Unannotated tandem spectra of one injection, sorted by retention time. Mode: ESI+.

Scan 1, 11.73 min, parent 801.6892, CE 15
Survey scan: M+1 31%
m/z  Relative intensity
195.879  16
207.179  14
335.181  17
387.417  13
389.245  18
405.418  24
451.320  21
461.018  14
461.905  19
476.676  25
490.188  14
491.027  17
509.567  15
515.326  19
515.350  17
521.396  18
522.760  26
546.423  19
558.174  14
563.921  22
576.929  25
631.736  19
641.227  19
649.931  21
655.324  15
659.199  15
681.214  16
687.001  21
688.833  21
695.329  15
701.360  15
738.579  18
747.138  19
752.104  22
773.584  14
801.694  100

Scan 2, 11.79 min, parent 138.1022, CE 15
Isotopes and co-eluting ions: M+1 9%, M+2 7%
m/z  Relative intensity
124.115  100

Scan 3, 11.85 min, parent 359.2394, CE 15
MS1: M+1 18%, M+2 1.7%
m/z  Relative intensity
216.116  6
239.100  5
266.974  4
343.013  4
359.238  100

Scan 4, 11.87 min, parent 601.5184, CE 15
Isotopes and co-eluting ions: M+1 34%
m/z  Relative intensity
107.084  18
109.102  16
135.119  22
145.109  14
151.151  16
153.893  29
169.159  16
190.782  37
245.297  29
265.249  35
277.257  13
283.886  42
296.193  17
311.815  42
326.035  19
339.293  14
343.208  14
371.191  16
372.959  18
429.412  18
431.876  18
435.885  20
484.882  36
493.262  20
497.929  14
509.523  21
511.030  23
518.750  16
525.407  15
541.159  30
544.244  15
551.872  19
555.263  33
556.534  14
564.722  14
601.520  100

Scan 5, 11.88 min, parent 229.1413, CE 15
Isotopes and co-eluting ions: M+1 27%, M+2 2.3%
m/z  Relative intensity
124.090  58
133.067  60
137.852  34
145.088  72
147.066  47
149.071  100
156.061  49
157.097  64
163.082  32
163.102  60
172.088  34
174.079  32
201.115  94
201.147  36
229.139  49

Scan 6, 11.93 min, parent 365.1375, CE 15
m/z  Relative intensity
133.074  68
185.092  91
185.888  65
199.909  47
307.157  56
321.007  76
324.988  100
327.963  56
351.137  82

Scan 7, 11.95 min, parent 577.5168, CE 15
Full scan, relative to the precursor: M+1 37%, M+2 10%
m/z  Relative intensity
104.849  13
109.100  11
110.106  13
119.084  14
124.862  12
158.198  36
166.871  26
200.105  11
203.181  14
225.895  14
233.733  21
244.996  11
255.169  20
308.835  10
320.136  13
323.155  17
379.274  11
411.910  12
436.187  14
438.104  12
446.951  28
455.819  12
459.044  21
462.065  13
465.248  11
476.123  11
478.407  14
498.902  14
502.150  31
506.729  12
507.591  14
513.140  25
532.182  15
541.931  14
547.104  35
577.511  100

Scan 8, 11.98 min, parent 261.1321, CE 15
m/z  Relative intensity
154.152  48
163.124  48
165.800  100
201.149  70

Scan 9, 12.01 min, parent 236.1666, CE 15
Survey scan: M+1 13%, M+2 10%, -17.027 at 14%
m/z  Relative intensity
106.066  68
135.091  62
145.037  55
148.076  59
197.135  100
198.224  72
209.064  69

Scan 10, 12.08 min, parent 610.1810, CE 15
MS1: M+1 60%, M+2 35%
m/z  Relative intensity
147.063  17
147.068  11
148.079  5
221.087  24
222.085  12
223.081  6
239.094  4
250.971  4
266.999  28
267.998  13
268.997  15
281.044  24
281.052  24
282.048  7
282.057  12
283.044  4
285.002  5
285.018  6
326.965  12
341.022  5
355.070  100
356.069  26
357.065  29
357.142  8
387.288  6
400.989  31
402.850  9
402.934  5
402.962  4
402.984  6
402.992  9
415.034  7
416.108  5
449.201  4
497.184  6
610.178  8

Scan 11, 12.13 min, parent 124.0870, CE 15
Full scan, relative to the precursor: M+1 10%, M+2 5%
m/z  Relative intensity
101.171  65
106.289  100
106.683  74
109.339  70
110.548  83
124.089  78

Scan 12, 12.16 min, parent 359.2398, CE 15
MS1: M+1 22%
m/z  Relative intensity
118.035  7
230.165  7
271.933  4
272.972  5
326.130  10
326.967  10
349.212  4
359.241  100

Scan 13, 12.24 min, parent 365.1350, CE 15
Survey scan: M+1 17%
m/z  Relative intensity
108.075  61
197.128  100
228.165  42
275.727  53
326.962  64
360.802  61

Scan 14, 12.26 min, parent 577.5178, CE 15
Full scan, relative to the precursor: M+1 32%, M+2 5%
m/z  Relative intensity
114.045  28
174.845  43
201.149  43
204.793  53
221.746  38
225.812  33
228.772  49
265.255  58
267.324  30
275.887  35
277.140  44
282.053  31
287.301  39
315.281  35
326.028  33
333.847  31
353.371  38
357.064  38
377.043  79
396.099  35
432.766  30
439.800  54
450.278  33
461.292  39
464.872  49
467.252  39
474.859  48
482.043  30
508.710  48
525.337  30
526.520  33
532.378  46
550.282  31
557.184  30
573.517  44
577.522  100

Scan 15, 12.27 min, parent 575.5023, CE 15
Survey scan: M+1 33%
m/z  Relative intensity
107.089  6
117.120  7
222.088  9
227.785  7
228.214  18
266.247  8
281.051  10
308.230  16
351.060  9
355.073  6
398.765  12
431.188  8
471.082  8
493.299  13
494.452  8
514.439  9
534.079  10
554.289  7
559.133  14
575.505  100

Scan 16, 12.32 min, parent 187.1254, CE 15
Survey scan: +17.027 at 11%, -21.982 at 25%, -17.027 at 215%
m/z  Relative intensity
122.100  54
132.081  57
134.952  54
142.054  100
145.090  64
157.075  43
158.084  54
160.085  78
173.104  73
174.076  41
176.109  78
182.830  43

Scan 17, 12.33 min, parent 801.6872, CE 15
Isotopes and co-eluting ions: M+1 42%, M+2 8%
m/z  Relative intensity
164.025  12
228.161  12
256.147  9
342.978  34
365.145  12
433.874  12
488.579  15
493.519  12
498.477  10
528.353  23
531.446  10
532.852  12
537.485  23
538.970  12
546.290  9
548.558  9
552.501  9
566.785  9
622.745  10
623.192  20
655.633  26
705.515  9
718.119  17
760.067  12
776.721  18
786.499  12
788.792  23
795.965  12
801.682  72
801.695  100

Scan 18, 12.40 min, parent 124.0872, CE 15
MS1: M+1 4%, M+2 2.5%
m/z  Relative intensity
107.272  45
124.086  100

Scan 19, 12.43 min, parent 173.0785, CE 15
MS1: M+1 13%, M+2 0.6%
m/z  Relative intensity
117.059  81
131.071  100
132.052  32
147.083  32
159.067  38

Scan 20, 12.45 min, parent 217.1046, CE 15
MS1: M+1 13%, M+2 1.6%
m/z  Relative intensity
101.071  72
108.053  44
110.084  38
117.937  100
118.108  43
131.061  54
133.074  64
135.091  58
136.065  64
143.078  62
147.093  69
151.121  54
164.067  59
174.015  36
174.132  67
177.049  51
178.137  44
189.137  56
189.785  56
190.096  54

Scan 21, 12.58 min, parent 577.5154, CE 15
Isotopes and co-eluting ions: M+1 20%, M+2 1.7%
m/z  Relative intensity
103.003  25
109.097  11
113.855  13
145.905  29
159.043  12
196.125  12
245.839  11
261.873  15
267.251  11
267.995  23
281.051  11
286.219  16
331.739  11
357.146  12
362.267  27
380.421  11
394.383  15
405.229  15
411.780  13
424.858  15
426.951  17
447.835  11
461.661  16
467.447  16
496.354  15
505.589  26
510.744  12
511.413  15
517.183  13
533.216  12
541.062  14
547.190  12
568.419  12
572.564  22
575.216  15
577.519  100

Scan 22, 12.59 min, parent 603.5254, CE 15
m/z  Relative intensity
100.087  50
107.084  50
109.102  53
147.083  59
149.134  53
265.261  100
293.780  41
353.143  76
403.710  41
405.849  53
463.222  68
501.907  50
519.043  74
530.505  85
565.119  56
572.334  41
576.842  47
582.263  76
596.825  74
599.585  50

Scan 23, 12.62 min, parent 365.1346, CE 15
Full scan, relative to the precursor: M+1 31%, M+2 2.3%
m/z  Relative intensity
111.080  100
123.117  56
146.084  82
178.967  58
195.098  73
279.150  33
283.132  40
307.125  78
322.211  82
326.178  33
326.963  34
326.971  86

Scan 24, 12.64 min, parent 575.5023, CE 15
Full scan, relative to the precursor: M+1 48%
m/z  Relative intensity
119.913  13
136.955  7
151.147  14
161.133  23
163.054  9
174.132  12
204.781  14
204.842  7
221.847  7
231.926  7
238.955  11
246.224  8
258.823  14
266.253  16
281.315  9
287.991  10
295.137  11
312.166  9
327.313  8
346.138  8
360.220  26
377.429  7
410.090  8
423.243  9
431.724  8
435.076  11
449.221  7
451.193  9
470.494  7
481.254  9
498.938  10
525.003  7
535.631  7
545.060  10
570.975  8
575.504  100

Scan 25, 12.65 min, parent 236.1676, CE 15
m/z  Relative intensity
104.063  100
116.037  54
116.099  74
120.079  57
121.085  74
141.072  63
162.125  100
176.079  69
218.190  60

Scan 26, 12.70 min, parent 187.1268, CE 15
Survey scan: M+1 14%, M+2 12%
m/z  Relative intensity
120.081  86
148.089  50
149.106  71
156.072  100
167.073  82
172.110  54

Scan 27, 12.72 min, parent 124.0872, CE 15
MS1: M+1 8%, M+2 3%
m/z  Relative intensity
121.586  51
124.087  100

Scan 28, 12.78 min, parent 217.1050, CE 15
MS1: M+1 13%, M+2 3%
m/z  Relative intensity
106.066  48
109.994  25
115.878  32
123.081  31
135.063  32
135.088  47
143.913  28
144.085  29
145.062  29
159.094  52
160.079  94
187.894  84
189.115  39
190.089  24
195.908  32
200.043  100
202.100  27
217.107  61

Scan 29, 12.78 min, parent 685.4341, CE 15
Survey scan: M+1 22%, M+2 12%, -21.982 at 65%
m/z  Relative intensity
122.059  5
128.899  5
141.176  8
209.792  5
221.085  9
222.091  6
223.078  4
231.231  5
243.139  4
281.049  4
284.048  6
295.101  6
299.256  5
341.016  4
342.015  8
342.729  4
355.070  4
356.069  9
371.115  5
373.912  5
388.213  5
396.791  6
401.427  8
429.084  17
430.095  6
432.086  4
442.209  4
469.031  4
550.323  8
559.536  4
584.135  6
599.096  8
618.239  4
655.042  11
670.335  6
685.434  100

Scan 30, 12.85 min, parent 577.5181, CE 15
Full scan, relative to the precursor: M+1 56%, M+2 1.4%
m/z  Relative intensity
117.011  20
121.044  12
144.099  11
182.191  14
222.086  16
224.100  19
237.881  24
238.763  11
257.846  11
278.924  25
332.308  11
332.317  13
338.341  17
342.384  22
355.966  13
358.146  16
369.141  13
416.504  22
419.020  23
425.291  11
438.332  13
441.384  14
451.812  22
466.100  13
466.256  21
470.005  19
485.820  20
503.392  16
511.324  13
523.383  11
527.709  11
528.027  20
554.849  14
558.027  14
571.984  23
577.523  100

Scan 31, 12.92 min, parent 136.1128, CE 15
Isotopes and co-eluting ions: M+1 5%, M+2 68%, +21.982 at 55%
m/z  Relative intensity
125.071  88
136.109  100

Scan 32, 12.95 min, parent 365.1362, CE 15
m/z  Relative intensity
116.897  100
151.125  37
282.280  29
301.225  29
322.817  33
326.963  62

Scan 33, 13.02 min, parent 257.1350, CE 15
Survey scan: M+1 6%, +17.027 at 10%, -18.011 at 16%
m/z  Relative intensity
118.066  100
159.094  100
175.116  100
176.083  70
184.105  50
187.098  63
202.114  77
219.243  70
220.879  50
230.138  47
257.133  77

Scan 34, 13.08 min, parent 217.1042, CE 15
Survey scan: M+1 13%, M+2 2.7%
m/z  Relative intensity
131.063  35
144.081  32
145.088  37
146.074  43
148.084  29
148.113  61
159.078  43
161.080  63
161.089  100
175.120  33
176.119  57
191.122  41
212.117  31

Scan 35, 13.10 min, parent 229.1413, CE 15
m/z  Relative intensity
102.048  25
114.096  100
117.047  41
118.056  22
119.060  22
124.089  97
132.080  30
146.167  30
148.185  62
149.070  20
149.093  43
150.116  38
155.027  28
158.068  22
165.901  22
176.111  26
187.037  20
191.140  45
194.198  41
207.195  26
209.812  52
211.897  30
229.143  50

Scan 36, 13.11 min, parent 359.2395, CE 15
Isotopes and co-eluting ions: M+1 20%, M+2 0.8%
m/z  Relative intensity
115.057  8
150.053  4
160.114  3
193.088  4
211.119  5
261.131  3
274.114  6
313.199  5
317.754  7
323.784  6
326.956  6
333.241  5
348.198  4
359.241  100

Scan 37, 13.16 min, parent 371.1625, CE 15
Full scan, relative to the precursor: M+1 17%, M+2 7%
m/z  Relative intensity
131.070  61
162.079  58
205.083  69
250.970  100
251.206  72
252.076  44
273.102  61
311.187  39
355.221  69
371.159  81

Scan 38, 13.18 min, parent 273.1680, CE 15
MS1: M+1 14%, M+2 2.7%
m/z  Relative intensity
116.062  9
145.075  11
149.071  17
163.066  11
167.158  23
172.210  11
173.089  14
180.082  12
181.062  11
187.113  13
196.117  9
202.185  19
205.143  9
215.859  10
216.894  8
219.176  16
219.231  9
225.189  12
232.126  10
242.199  12
242.754  11
247.235  11
249.750  9
250.008  10
251.058  10
254.295  9
258.150  9
273.168  100

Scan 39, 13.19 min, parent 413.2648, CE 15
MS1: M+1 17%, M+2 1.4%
m/z  Relative intensity
113.050  11
132.102  11
161.084  19
199.015  15
210.012  26
212.007  17
231.820  20
272.234  11
295.230  14
316.058  24
317.050  12
322.660  12
353.416  11
354.205  29
357.750  13
359.178  16
371.161  100
372.166  28
374.163  19
395.195  26
404.908  32

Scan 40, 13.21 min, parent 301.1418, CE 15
m/z  Relative intensity
160.076  36
184.888  41
202.131  32
232.136  41
257.165  48
282.228  100
285.147  100

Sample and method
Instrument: Waters SYNAPT G2-S
